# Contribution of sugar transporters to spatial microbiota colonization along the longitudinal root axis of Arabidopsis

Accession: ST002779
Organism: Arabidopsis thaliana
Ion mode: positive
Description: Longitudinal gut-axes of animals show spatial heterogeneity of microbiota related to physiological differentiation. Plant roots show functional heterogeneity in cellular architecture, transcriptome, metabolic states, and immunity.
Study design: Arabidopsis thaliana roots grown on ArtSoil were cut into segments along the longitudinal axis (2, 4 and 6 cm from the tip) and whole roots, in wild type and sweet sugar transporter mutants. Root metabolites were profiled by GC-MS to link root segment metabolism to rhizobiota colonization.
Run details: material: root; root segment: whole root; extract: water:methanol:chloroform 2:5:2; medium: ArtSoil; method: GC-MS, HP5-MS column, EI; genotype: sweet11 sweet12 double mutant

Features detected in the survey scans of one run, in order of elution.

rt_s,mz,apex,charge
833,221.0,3.7e3,-
833,355.1,3.3e3,-
835,118.0,3.1e3,-
835,299.0,7.3e3,1
835,357.1,6.2e3,1
835,211.0,2.3e3,-
836,227.0,4.4e3,-
836,315.1,3.4e3,-
836,387.1,2.9e3,1
838,199.1,4.6e3,-
838,174.1,6.9e3,-
838,200.1,2.4e3,-
838,142.1,1.0e4,-
838,175.0,2.2e3,-
840,157.1,7.8e3,-
840,256.1,5.2e3,-
840,292.1,6.2e3,1
840,333.1,1.1e4,1
840,219.0,4.0e3,-
840,244.1,2.2e3,-
840,117.0,1.1e4,-
840,111.0,2.8e3,-
840,159.0,2.2e3,-
840,97.0,2.2e3,-
841,129.0,1.8e4,-
841,221.1,1.7e4,1
841,217.1,1.5e4,-
841,231.1,1.4e4,1
841,131.0,1.2e4,-
841,285.0,9.8e3,1
841,67.0,9.5e3,-
841,143.0,8.5e3,-
841,303.1,8.0e3,1
841,185.0,7.5e3,1
841,229.1,7.3e3,-
841,301.1,7.0e3,1
841,207.0,6.9e3,1
841,72.1,6.5e3,-
841,215.0,5.6e3,-
841,189.0,5.2e3,-
841,190.1,4.6e3,-
841,218.1,4.3e3,-
841,116.0,4.1e3,-
841,163.0,4.1e3,1
841,171.0,3.5e3,-
841,99.0,3.5e3,-
841,201.0,3.4e3,-
841,331.1,3.2e3,-
841,230.1,2.4e3,-
841,139.0,2.4e3,-
841,95.0,2.4e3,-
841,119.0,2.4e3,-
841,85.0,2.2e3,-
841,319.1,7.5e3,1
841,115.0,6.4e3,-
841,245.1,3.7e3,-
841,141.0,3.4e3,-
841,135.0,3.1e3,-
841,71.0,2.3e3,-
841,169.0,2.3e3,-
841,173.0,2.1e3,-
841,156.0,2.2e3,-
844,242.1,2.1e3,-
845,300.1,2.2e3,-
845,258.2,1.5e4,1
845,132.0,9.5e3,-
845,145.1,6.3e3,-
845,160.1,3.3e3,-
845,257.1,2.3e3,-
845,129.0,8.6e3,-
845,201.1,2.7e3,-
846,204.1,5.5e3,-
846,217.1,1.4e4,-
846,218.1,6.9e3,-
846,191.0,4.8e3,-
847,118.1,1.3e4,-
847,224.1,1.2e4,1
847,193.0,2.4e3,-
847,209.1,1.1e4,1
847,194.1,4.0e3,-
847,179.0,3.4e3,-
847,119.0,3.4e3,-
847,219.1,4.5e3,-
847,189.0,3.7e3,-
847,231.1,3.2e3,-
847,220.0,2.1e3,-
847,292.1,1.0e4,1
847,333.1,9.8e3,1
847,293.0,3.2e3,-
847,305.1,3.8e3,-
851,71.1,3.0e3,-
851,85.1,2.8e3,-
852,84.0,2.6e3,-
852,174.1,1.2e4,-
852,316.1,7.8e3,1
852,173.0,4.4e3,-
852,200.0,3.4e3,-
852,175.1,3.0e3,-
853,172.0,2.4e3,-
856,379.2,3.3e3,1
